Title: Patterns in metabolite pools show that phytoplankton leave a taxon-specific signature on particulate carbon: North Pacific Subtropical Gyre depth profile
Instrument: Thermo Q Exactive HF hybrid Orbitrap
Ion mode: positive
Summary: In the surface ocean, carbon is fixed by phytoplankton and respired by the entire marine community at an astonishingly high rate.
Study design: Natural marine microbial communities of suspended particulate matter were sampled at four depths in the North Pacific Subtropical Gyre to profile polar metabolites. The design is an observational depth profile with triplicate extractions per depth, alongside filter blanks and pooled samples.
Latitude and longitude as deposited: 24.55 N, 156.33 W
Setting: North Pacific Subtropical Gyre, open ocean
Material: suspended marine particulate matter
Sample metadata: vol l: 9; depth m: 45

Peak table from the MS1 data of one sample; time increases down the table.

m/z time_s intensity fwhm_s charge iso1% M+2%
442.259 568 1.3e5 3 1 24 -
311.152 568 7.9e4 3 2 34 -
278.111 568 6.0e4 3 2 35 -
282.650 568 5.6e4 3 2 32 -
544.223 568 5.3e4 3 - - -
290.639 569 4.2e5 3 2 35 -
373.238 569 1.2e5 6 1 25 -
123.046 569 1.1e5 40 - - -
270.125 569 5.7e4 3 2 25 -
321.243 569 9.7e4 3 - - -
215.090 569 7.7e4 32 - - -
216.095 569 4.3e4 21 - - -
239.128 570 4.5e5 3 1 11 -
156.991 570 1.3e5 1 - - -
317.173 570 1.1e5 3 1 15 -
295.191 570 1.1e5 3 1 18 -
340.248 570 7.3e4 3 1 17 -
221.117 570 5.6e4 3 - - -
301.199 570 6.1e4 3 - - -
131.035 570 5.0e4 2 - - -
156.991 571 1.3e5 4 - - -
401.233 572 2.4e5 6 1 25 -
417.228 572 1.1e5 3 1 22 -
434.254 572 4.3e4 3 - - -
383.222 572 3.9e4 3 - - -
131.035 573 4.5e4 2 - - -
216.096 574 4.3e4 32 - - -
327.214 575 1.4e5 6 1 20 -
305.232 575 1.1e5 6 1 18 -
311.241 575 9.1e4 6 - - -
273.185 575 5.6e4 3 - - -
297.243 575 5.4e4 5 - - -
94.546 575 7.8e4 2 - - -
322.259 576 1.3e5 6 1 19 -
215.090 576 6.2e4 9 - - -
436.270 576 2.0e5 3 1 26 -
373.238 576 9.7e4 3 1 29 -
350.290 576 7.2e4 6 - - -
270.125 576 7.0e4 2 2 20 -
288.290 576 4.8e4 3 - - -
556.370 576 4.8e4 5 - - -
401.233 576 1.6e5 3 - - -
290.639 576 1.1e5 3 2 29 -
199.988 577 5.1e5 2 - - -
127.050 577 6.7e4 4 - - -
352.306 577 4.9e4 8 - - -
131.035 577 4.2e4 3 - - -
371.241 577 1.7e5 6 1 20 -
387.217 577 6.0e4 5 1 30 -
251.164 578 2.3e5 3 1 17 -
366.285 578 1.5e5 6 1 19 -
94.546 578 7.7e4 5 - - -
95.050 578 1.5e5 3 - - -
410.312 578 8.4e4 6 1 24 -
415.267 578 5.9e4 6 1 20 -
227.201 578 5.0e4 4 - - -
136.062 578 5.1e5 2 - - -
127.039 578 4.9e5 1 - - -
111.044 578 1.7e5 1 - - -
195.123 578 1.2e5 69 - - -
141.047 578 9.9e4 2 - - -
126.055 578 6.4e4 1 - - -
96.045 578 5.1e4 1 - - -
110.060 578 5.0e4 1 - - -
295.191 578 3.9e4 2 - - -
349.259 579 6.4e4 6 - - -
227.983 579 1.4e5 540 - - -
156.991 579 1.4e5 3 - - -
94.546 579 8.0e4 7 - - -
131.035 579 5.2e4 2 - - -
431.243 579 5.1e4 4 - - -
454.338 579 4.1e4 6 - - -
293.211 580 1.2e5 3 1 22 -
95.050 580 9.7e4 2 - - -
275.164 580 9.7e4 3 1 17 -
257.154 580 8.9e4 3 1 19 -
256.227 581 4.0e4 6 - - -
273.185 581 7.3e4 3 1 22 -
131.035 581 5.1e4 3 - - -
95.050 582 1.9e5 5 - - -
127.039 582 1.2e5 2 - - -
183.989 582 6.4e4 186 - - -
325.201 582 4.5e4 3 - - -
123.551 582 4.2e4 39 - - -
335.222 583 6.0e4 3 - - -
156.991 584 1.5e5 7 - - -
321.131 584 1.3e5 3 1 19 -
149.060 584 8.1e4 4 - - -
337.105 584 6.5e4 3 - - -
131.035 584 4.4e4 1 - - -
178.991 585 8.3e4 617 - - -
230.248 585 4.3e4 3 - - -
94.546 585 7.9e4 11 - - -
173.030 586 1.0e5 402 - - -
110.519 586 1.1e5 361 - - -
140.011 586 1.1e5 5 - - -
131.035 586 4.6e4 1 - - -
312.230 586 4.0e4 2 - - -
267.172 587 2.0e5 3 1 12 -
98.985 587 1.6e5 12 - - -
